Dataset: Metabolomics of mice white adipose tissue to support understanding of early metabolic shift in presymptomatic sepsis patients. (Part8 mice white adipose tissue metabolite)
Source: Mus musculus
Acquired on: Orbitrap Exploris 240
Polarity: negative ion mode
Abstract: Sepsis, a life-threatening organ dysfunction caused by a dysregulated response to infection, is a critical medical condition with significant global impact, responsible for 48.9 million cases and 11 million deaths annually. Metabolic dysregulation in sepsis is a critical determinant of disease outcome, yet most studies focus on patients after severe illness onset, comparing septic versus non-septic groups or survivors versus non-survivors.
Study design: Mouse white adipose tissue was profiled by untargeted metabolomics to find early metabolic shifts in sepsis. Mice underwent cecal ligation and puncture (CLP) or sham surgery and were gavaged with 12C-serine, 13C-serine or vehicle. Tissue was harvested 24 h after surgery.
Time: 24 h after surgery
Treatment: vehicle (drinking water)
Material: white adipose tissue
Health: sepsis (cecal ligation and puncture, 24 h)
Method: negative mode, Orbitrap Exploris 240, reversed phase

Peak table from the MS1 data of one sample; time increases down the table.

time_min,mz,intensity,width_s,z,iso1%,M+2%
6.76,320.162,1.1e5,3,-,-,-
6.76,656.366,1.0e5,3,-,-,-
6.76,729.347,9.8e4,3,-,-,-
6.76,389.185,8.9e4,5,-,-,-
6.76,275.104,7.9e4,3,-,-,-
6.76,357.128,7.6e4,3,-,-,-
6.76,478.212,7.1e4,4,-,-,-
6.76,490.184,6.5e4,3,-,-,-
6.76,158.082,5.9e4,7,-,-,-
6.76,627.337,5.7e4,2,-,-,-
6.78,634.321,3.3e5,3,-,-,-
6.78,372.214,3.0e5,3,-,-,-
6.78,412.050,2.6e5,3,-,-,-
6.78,391.149,1.9e5,3,-,-,-
6.78,345.143,1.5e5,3,-,-,-
6.78,517.194,1.2e5,5,1,26,-
6.78,367.052,1.2e5,3,-,-,-
6.78,433.257,9.7e4,4,-,-,-
6.78,421.209,8.0e4,7,-,-,-
6.78,521.182,7.8e4,4,-,-,-
6.78,612.339,7.4e4,3,-,-,-
6.78,681.365,6.5e4,2,-,-,-
6.78,439.178,6.0e4,5,-,-,-
6.78,386.230,5.7e4,3,-,-,-
6.79,677.425,2.4e5,3,1,36,-
6.79,159.066,1.4e5,3,-,-,-
6.79,595.270,1.3e5,3,-,-,-
6.79,363.159,1.3e5,3,-,-,-
6.79,725.457,1.3e5,3,1,38,-
6.79,360.193,1.2e5,4,-,-,-
6.79,168.989,1.1e5,3,-,-,-
6.79,673.285,8.2e4,3,-,-,-
6.79,431.231,7.5e4,7,-,-,-
6.80,462.257,3.4e5,3,1,26,-
6.80,321.095,2.5e5,3,-,-,-
6.80,528.317,1.5e5,3,-,-,-
6.80,458.212,1.5e5,3,-,-,-
6.80,478.247,1.2e5,3,-,-,-
6.80,458.244,1.0e5,3,-,-,-
6.80,692.375,9.4e4,4,-,-,-
